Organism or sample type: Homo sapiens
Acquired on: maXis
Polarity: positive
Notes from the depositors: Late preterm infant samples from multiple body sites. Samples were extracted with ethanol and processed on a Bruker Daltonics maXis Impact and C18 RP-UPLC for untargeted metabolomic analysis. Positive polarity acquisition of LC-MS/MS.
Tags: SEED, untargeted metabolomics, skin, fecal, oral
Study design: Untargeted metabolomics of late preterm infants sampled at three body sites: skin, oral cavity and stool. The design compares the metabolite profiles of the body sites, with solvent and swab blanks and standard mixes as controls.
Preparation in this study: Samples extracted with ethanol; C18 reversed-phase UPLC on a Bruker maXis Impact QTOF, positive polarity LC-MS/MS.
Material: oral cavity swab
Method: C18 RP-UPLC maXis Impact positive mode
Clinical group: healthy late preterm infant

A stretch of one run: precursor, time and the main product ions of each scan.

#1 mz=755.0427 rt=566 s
strong (>30%): 184.074
medium (5-30%): 175.134 447.293 505.334 117.091 389.253 621.416 753.498 563.377 679.457 186.124 157.106 361.274 233.175

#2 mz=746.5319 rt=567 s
strong (>30%): 184.074
medium (5-30%): 603.534 117.092 447.293 175.133 505.334 389.251 563.378 621.418 604.537 185.077 679.461 737.501 233.176

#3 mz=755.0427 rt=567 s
strong (>30%): 184.074
medium (5-30%): 117.091 505.337 175.134 389.251 447.292 563.376 621.419 679.460 186.124 233.175 157.104 753.489 389.306

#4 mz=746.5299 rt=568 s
strong (>30%): 184.074
medium (5-30%): 603.536 117.091 389.252 447.294 505.335 175.133 563.375 604.539 679.460 185.077 621.418 115.076 233.175

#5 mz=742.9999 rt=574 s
strong (>30%): 184.074 742.998
medium (5-30%): 603.535 604.540
weak (<5%): 185.078 115.075 87.043

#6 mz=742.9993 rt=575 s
strong (>30%): 184.074 742.999 603.536
medium (5-30%): 604.539
weak (<5%): 185.076 87.045 124.999 741.492 601.518 447.290 605.541 339.289

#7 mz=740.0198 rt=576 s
strong (>30%): 184.074 603.535
medium (5-30%): 87.045
weak (<5%): 601.519 737.505 738.517 604.543 117.092 185.073 738.478 719.496 505.341 175.135 389.251

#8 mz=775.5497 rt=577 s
strong (>30%): 184.074
medium (5-30%): 117.092 175.133 505.336 389.251 447.293 563.377 621.420 233.176 185.077 679.461 157.123 115.075 772.588

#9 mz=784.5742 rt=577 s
strong (>30%): 184.074
medium (5-30%): 117.092 447.291 175.134 505.334 185.077 784.586 621.420 389.253
weak (<5%): 563.378 679.458 233.175 737.504 186.125

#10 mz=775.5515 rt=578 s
strong (>30%): 184.074 117.092 447.292
medium (5-30%): 175.134 389.253 505.336 563.379 679.459 621.419 233.175 157.123 737.503 157.105 115.076

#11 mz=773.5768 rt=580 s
strong (>30%): 184.074 117.091
medium (5-30%): 389.251 447.293 175.133 505.335 563.377 621.419 679.460 115.076 233.175 737.502 157.122 157.105

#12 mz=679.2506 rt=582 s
strong (>30%): 365.137 337.105
medium (5-30%): 366.140 338.109
weak (<5%): 367.142
